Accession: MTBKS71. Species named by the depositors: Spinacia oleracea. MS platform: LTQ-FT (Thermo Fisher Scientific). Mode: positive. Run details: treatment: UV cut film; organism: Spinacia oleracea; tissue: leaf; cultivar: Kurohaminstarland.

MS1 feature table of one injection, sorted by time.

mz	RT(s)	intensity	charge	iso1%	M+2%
810.417	183	5.1e5	2	87	-
810.416	243	3.3e5	2	88	-
1139.668	370	1.1e5	-	-	-
308.002	370	6.6e4	-	-	-
235.181	370	4.9e4	1	10	-
325.113	380	6.9e5	1	10	2
417.160	384	2.7e5	1	15	-
593.215	386	1.1e5	-	-	-
455.117	386	1.0e5	-	-	-
519.178	386	3.8e4	-	-	-
552.841	388	7.8e4	-	-	-
691.049	388	7.6e4	-	-	-
614.267	388	7.5e4	-	-	-
460.702	388	5.8e4	-	-	-
394.889	388	5.6e4	-	-	-
789.765	388	5.2e4	-	-	-
921.389	388	4.1e4	-	-	-
345.528	388	3.2e4	-	-	-
766.478	390	1.4e5	-	-	-
691.080	390	7.1e4	-	-	-
552.868	390	6.4e4	-	-	-
614.295	390	6.4e4	-	-	-
425.265	390	5.5e4	-	-	-
502.584	390	4.9e4	-	-	-
236.168	390	4.9e4	-	-	-
789.805	390	4.4e4	-	-	-
368.565	390	3.9e4	-	-	-
502.606	390	3.9e4	-	-	-
460.722	390	3.8e4	-	-	-
394.904	390	3.4e4	-	-	-
394.911	390	3.3e4	-	-	-
352.244	391	2.4e6	-	-	-
469.324	391	2.3e6	1	19	-
586.403	391	1.6e6	1	24	-
235.166	391	8.7e5	1	11	-
703.482	391	7.3e5	1	34	-
235.165	391	5.7e5	1	16	-
820.561	391	3.4e5	1	37	-
883.556	391	1.1e5	-	-	-
614.278	391	1.1e5	-	-	-
552.851	391	1.0e5	-	-	-
1000.635	391	7.9e4	-	-	-
1382.082	391	7.4e4	-	-	-
1105.671	391	7.2e4	-	-	-
176.122	391	7.1e4	-	-	-
502.593	391	6.9e4	-	-	-
460.709	391	6.9e4	-	-	-
234.662	391	6.6e4	-	-	-
345.537	391	4.5e4	-	-	-
425.279	391	4.1e4	-	-	-
691.041	391	3.6e4	-	-	-
614.261	391	3.5e4	-	-	-
325.211	391	3.3e4	-	-	-
359.742	391	3.2e4	-	-	-
691.062	393	1.2e5	-	-	-
614.283	393	1.1e5	-	-	-
789.782	393	9.4e4	-	-	-
552.858	393	9.0e4	-	-	-
507.279	393	8.1e4	-	-	-
425.275	393	7.4e4	-	-	-
921.407	393	7.0e4	-	-	-
394.900	393	6.7e4	-	-	-
1105.685	393	6.0e4	-	-	-
502.599	393	5.9e4	-	-	-
394.895	393	5.4e4	-	-	-
425.270	393	5.2e4	-	-	-
368.572	393	4.5e4	-	-	-
368.568	393	3.7e4	-	-	-
502.590	393	3.4e4	-	-	-
118.086	393	3.3e4	-	-	-
460.714	395	5.6e4	-	-	-
624.358	395	4.9e4	-	-	-
273.121	395	3.2e4	-	-	-
427.095	400	1.2e5	-	-	-
810.415	402	6.0e4	2	86	-
293.064	403	5.6e4	-	-	-
635.180	403	5.2e4	-	-	-
255.108	403	4.6e4	-	-	-
370.171	405	1.3e5	-	-	-
458.187	407	6.8e5	1	18	-
800.304	407	2.0e5	1	34	-
1142.422	407	1.3e5	-	-	-
1065.314	407	5.3e4	-	-	-
614.300	407	4.2e4	-	-	-
691.091	407	4.1e4	-	-	-
649.219	412	9.0e4	1	33	-
325.113	414	3.9e5	1	12	2
1027.357	414	8.1e4	1	44	17
487.166	414	4.8e4	1	21	-
1198.418	414	3.3e4	2	89	-
1369.476	416	6.3e4	1	54	-
685.241	420	2.7e5	1	24	6
343.124	420	1.4e5	1	11	-
667.231	420	9.0e4	1	25	7
1189.412	420	7.2e4	1	39	15
847.294	420	7.0e4	1	38	9
505.177	420	5.0e4	1	22	-
235.181	422	3.3e4	1	16	-
702.268	424	7.1e4	1	27	-
381.080	426	1.3e5	1	12	7
723.197	426	1.3e5	1	27	-
360.150	426	7.1e4	1	14	-
629.241	428	1.6e5	1	28	-
287.124	428	1.5e5	1	14	-
677.181	429	8.2e4	1	24	-
335.064	429	4.3e4	-	-	-
235.181	429	3.9e4	1	16	-
543.133	431	1.1e5	1	17	-
325.113	431	6.3e4	-	-	-
522.204	431	4.6e4	1	19	-
348.071	435	2.3e5	-	-	-
664.118	435	1.8e5	-	-	-
460.203	446	8.5e4	1	13	-
235.181	448	3.8e4	-	-	-
360.150	452	4.0e4	1	13	-
235.181	457	4.8e4	-	-	-
478.142	469	3.4e4	2	41	-
308.091	479	1.8e5	1	10	4
235.180	484	4.5e4	-	-	-
332.134	488	3.5e4	1	10	-
307.083	494	4.2e5	2	21	-
613.160	494	1.2e5	1	21	9
308.082	494	3.5e4	2	21	-
235.181	502	4.7e4	-	-	-
235.181	525	4.4e4	1	20	-
235.181	541	4.9e4	-	-	-
308.091	565	1.1e5	-	-	-
235.181	569	4.9e4	1	20	-
811.419	571	5.5e4	-	-	-
235.181	591	5.2e4	-	-	-
423.018	611	3.6e4	-	-	-
235.181	613	4.2e4	-	-	-
235.181	623	4.6e4	-	-	-
348.071	626	1.1e5	-	-	-
342.086	626	4.1e4	-	-	-
308.091	628	3.1e5	1	11	-
500.119	628	5.1e4	-	-	-
235.181	642	4.6e4	-	-	-
664.118	658	9.1e4	-	-	-
332.562	658	6.8e4	2	22	-
235.181	658	5.1e4	1	17	-
235.181	691	4.6e4	-	-	-
332.134	710	8.7e4	-	-	-
307.083	715	1.4e6	1	1	-
613.160	715	5.1e5	1	20	7
307.585	715	2.6e5	1	2	-
308.082	715	9.0e4	2	21	-
153.542	715	5.5e4	-	-	-
235.181	715	5.4e4	-	-	-
153.542	717	4.2e4	-	-	-
330.060	725	4.3e4	-	-	-
235.181	733	5.1e4	-	-	-
346.055	738	3.6e4	-	-	-
245.077	742	3.3e4	-	-	-
376.162	755	4.0e4	1	15	-
348.071	755	3.4e4	-	-	-
235.181	757	5.3e4	-	-	-
182.081	760	3.8e4	1	12	-
182.081	762	4.5e4	1	10	-
173.129	770	3.7e4	-	-	-
614.330	770	3.6e4	-	-	-
268.104	772	9.2e5	1	10	-
691.118	772	3.8e4	-	-	-
614.322	773	3.3e4	-	-	-
691.110	773	3.3e4	-	-	-
235.181	782	5.7e4	1	17	-
235.181	785	5.0e4	1	19	-
284.099	789	1.2e5	1	9	-
655.171	804	4.0e4	1	22	8
418.135	806	4.0e4	1	16	-
235.181	808	6.1e4	1	18	-
626.972	821	7.4e4	-	-	-
627.259	821	7.1e4	-	-	-
627.116	821	5.9e4	-	-	-
731.801	821	3.7e4	-	-	-
627.402	821	3.2e4	-	-	-
731.634	823	6.5e4	-	-	-
731.133	826	3.4e4	-	-	-
548.977	826	3.2e4	-	-	-
731.300	832	7.2e4	-	-	-
548.852	832	3.5e4	-	-	-
731.467	834	7.7e4	-	-	-
235.181	837	7.3e4	1	15	-
235.181	860	7.1e4	1	16	-
582.277	888	3.5e4	-	-	-
198.113	890	3.9e4	-	-	-
418.171	895	7.0e4	1	20	-
235.180	897	6.0e4	1	20	-
359.155	908	1.6e5	2	41	-
166.086	908	6.7e4	1	8	-
207.113	909	6.7e4	1	11	-
323.637	909	6.4e4	-	-	-
166.086	909	5.8e4	1	9	-
373.171	909	5.2e4	-	-	-
207.112	909	5.1e4	1	14	-
614.321	909	3.2e4	-	-	-
460.194	911	4.7e4	-	-	-
235.181	913	8.1e4	1	16	-
651.253	916	1.0e5	1	13	-
651.453	916	9.7e4	-	-	-
651.052	916	7.1e4	1	24	-
651.653	916	5.7e4	-	-	-
651.853	916	3.4e4	-	-	-
717.621	920	3.4e4	3	109	-
235.181	931	8.2e4	-	-	-
637.046	933	8.3e4	-	-	-
636.846	933	5.8e4	1	31	-
637.446	933	5.8e4	-	-	-
637.246	933	5.5e4	-	-	-
448.189	950	3.9e4	-	-	-
235.181	976	7.1e4	-	-	-
235.181	995	8.6e4	-	-	-
645.251	997	5.8e4	-	-	-
717.504	999	4.3e4	2	76	-
717.253	999	3.4e4	2	117	-
235.181	1012	9.7e4	1	17	-
465.202	1013	5.6e4	1	18	-
336.817	1013	3.6e4	3	31	-
805.354	1019	3.2e4	3	81	-
517.229	1024	5.3e4	1	28	-
1118.726	1032	3.2e4	-	-	-
385.186	1033	8.5e4	1	20	-
235.181	1041	9.0e4	1	17	-
965.280	1043	1.0e5	1	45	-
547.455	1048	3.8e4	3	57	-
307.806	1050	4.3e5	3	45	-
298.463	1050	3.2e5	3	35	-
447.190	1050	7.2e4	2	59	-
461.206	1050	6.0e4	-	-	-
312.138	1050	3.7e4	-	-	-
547.622	1052	5.0e4	-	-	-
656.744	1052	3.3e4	-	-	-
205.097	1053	5.6e4	-	-	-
205.097	1056	2.1e5	1	11	-
246.124	1056	3.9e4	-	-	-
593.199	1058	4.7e4	1	26	-
633.517	1063	2.0e5	1	5	-
633.717	1063	1.8e5	1	3	-
633.316	1063	1.3e5	1	20	-
633.918	1063	9.5e4	-	-	-
634.118	1065	6.1e4	-	-	-
380.033	1089	4.4e4	-	-	-
695.950	1094	3.7e4	-	-	-
645.251	1094	3.2e4	-	-	-
695.750	1096	4.0e4	-	-	-
833.237	1098	1.3e5	1	35	-
235.181	1102	8.8e4	-	-	-
1111.885	1102	3.7e4	-	-	-
235.181	1111	1.1e5	1	18	-
340.829	1114	7.1e5	3	44	-
331.485	1114	6.9e5	3	50	-
810.917	1114	1.8e5	-	-	-
496.725	1114	1.6e5	2	47	-
510.740	1114	1.3e5	2	43	-
345.161	1114	4.5e4	-	-	-
691.072	1114	3.6e4	-	-	-
965.280	1117	6.9e4	1	46	-
408.180	1119	2.2e5	1	15	-
607.204	1119	4.5e4	1	26	-
699.860	1122	9.5e4	2	43	-
699.609	1122	7.9e4	2	89	-
691.035	1122	5.5e4	-	-	-
614.256	1122	5.3e4	-	-	-
552.834	1122	4.5e4	-	-	-
789.755	1122	4.4e4	-	-	-
1048.388	1124	2.4e6	3	181	-
524.525	1124	1.8e5	-	-	-
524.359	1124	1.5e5	3	67	-
349.585	1124	8.4e4	-	-	-
349.696	1124	7.9e4	-	-	-
1258.869	1124	6.7e4	-	-	-
524.191	1124	6.1e4	-	-	-
349.807	1124	5.7e4	-	-	-
524.373	1124	4.9e4	-	-	-
691.047	1124	4.9e4	-	-	-
614.268	1124	4.8e4	-	-	-
349.474	1124	4.4e4	-	-	-
524.540	1124	4.4e4	-	-	-
524.859	1124	4.3e4	-	-	-
1048.896	1124	4.0e4	3	116	-
552.842	1124	3.8e4	-	-	-
552.853	1124	3.4e4	-	-	-
394.888	1124	3.3e4	-	-	-
1157.423	1126	6.6e4	3	149	-
787.043	1126	4.8e4	-	-	-
691.058	1126	4.1e4	-	-	-
614.278	1126	4.0e4	-	-	-
789.772	1126	3.6e4	-	-	-
607.204	1128	3.2e4	-	-	-
408.180	1133	1.7e5	1	15	5
1029.378	1138	6.6e4	3	141	-
648.254	1140	1.2e5	1	31	-
631.228	1140	6.8e4	1	28	-
1118.726	1141	3.6e4	1	65	28
1043.056	1158	7.8e5	3	178	-
521.692	1158	6.8e4	3	63	-
521.859	1158	6.0e4	-	-	-
614.267	1158	3.2e4	-	-	-
235.181	1159	1.3e5	1	18	-
565.251	1159	1.1e5	1	26	-
1231.474	1159	6.4e4	3	119	-
594.697	1159	5.6e4	-	-	-
1232.475	1159	4.8e4	-	-	-
1177.109	1159	4.2e4	3	181	-
594.897	1159	3.3e4	-	-	-
965.282	1159	3.2e4	-	-	-
594.496	1161	3.2e4	-	-	-
1127.313	1163	1.5e5	1	58	19
563.235	1165	3.3e4	-	-	-
380.033	1173	4.7e4	-	-	-
1118.727	1173	3.5e4	1	66	-
491.177	1178	4.3e4	1	16	-
609.219	1180	3.4e4	1	26	-
469.192	1182	1.3e5	1	17	-
1001.374	1182	7.1e4	3	171	-
659.835	1184	5.5e4	2	53	-
1019.381	1186	1.7e5	3	152	-
357.119	1186	4.9e4	-	-	-
791.801	1186	3.5e4	-	-	-
791.600	1186	3.4e4	-	-	-
963.362	1189	8.2e4	3	192	-
789.210	1191	2.3e6	1	32	8
1246.104	1191	2.0e5	-	-	-
1245.437	1191	1.5e5	1	56	-
491.348	1191	7.2e4	-	-	-
614.305	1191	5.0e4	-	-	-
491.181	1191	4.2e4	-	-	-
982.367	1193	9.4e5	3	145	-
1473.051	1193	1.3e5	2	188	-
691.104	1193	5.1e4	-	-	-
981.369	1195	1.3e5	3	139	-
1263.446	1195	8.5e4	-	-	-
585.289	1195	7.1e4	-	-	-
1487.307	1195	6.6e4	-	-	-
613.272	1195	5.2e4	-	-	-
585.038	1195	5.2e4	-	-	-
1263.778	1195	4.8e4	-	-	-
614.288	1195	4.7e4	-	-	-
1487.556	1195	3.9e4	-	-	-
552.865	1195	3.9e4	-	-	-
1105.696	1195	3.5e4	-	-	-
1000.328	1197	1.5e5	3	148	-
500.519	1197	1.0e5	-	-	-
691.054	1197	5.1e4	-	-	-
333.580	1197	5.0e4	-	-	-
614.272	1197	4.8e4	-	-	-
1201.453	1197	3.8e4	-	-	-
552.848	1197	3.7e4	-	-	-
744.049	1197	3.5e4	-	-	-
394.895	1197	3.2e4	-	-	-
921.398	1197	3.2e4	-	-	-
789.776	1197	3.2e4	-	-	-
1000.375	1198	1.8e6	3	160	-
500.352	1198	1.1e5	-	-	-
500.185	1198	5.9e4	2	86	-
1154.429	1198	5.6e4	-	-	-
691.070	1198	5.3e4	-	-	-
789.789	1198	4.3e4	-	-	-
394.908	1198	3.7e4	-	-	-
1006.051	1198	3.6e4	3	194	-
425.284	1198	3.3e4	-	-	-
235.181	1202	1.2e5	-	-	-
995.269	1202	6.0e4	1	46	-
387.202	1206	4.7e4	-	-	-
1141.328	1208	3.3e5	1	55	20
777.601	1208	3.2e4	-	-	-
706.546	1210	8.5e4	-	-	-
648.085	1210	4.0e4	1	22	-
647.751	1212	1.2e5	-	-	-
777.200	1212	1.0e5	-	-	-
777.000	1212	9.2e4	-	-	-
777.101	1212	9.2e4	-	-	-
706.456	1212	8.9e4	-	-	-
706.638	1212	8.9e4	-	-	-
706.364	1212	8.0e4	-	-	-
706.729	1212	7.9e4	-	-	-
777.300	1212	7.6e4	-	-	-
647.668	1212	7.4e4	3	66	-
776.900	1212	7.3e4	2	52	-
647.584	1212	6.9e4	3	99	-
706.820	1212	5.6e4	-	-	-
863.222	1212	5.6e4	3	112	-
707.002	1212	3.7e4	-	-	-
647.835	1214	8.8e4	-	-	-
706.911	1214	3.9e4	-	-	-
235.181	1215	1.3e5	-	-	-
1005.715	1215	1.2e5	3	147	-
777.501	1215	3.9e4	-	-	-
563.234	1217	4.7e5	1	27	3
580.261	1217	5.7e4	-	-	-
1009.286	1221	7.2e4	1	57	-
649.704	1225	8.4e4	-	-	-
595.394	1225	3.7e4	3	85	-
649.886	1225	3.5e4	-	-	-
649.522	1227	1.3e5	-	-	-
793.413	1227	1.1e5	3	101	-
649.339	1227	1.0e5	-	-	-
892.465	1227	6.8e4	2	76	-
906.385	1227	6.8e4	2	78	-
714.073	1227	6.5e4	-	-	-
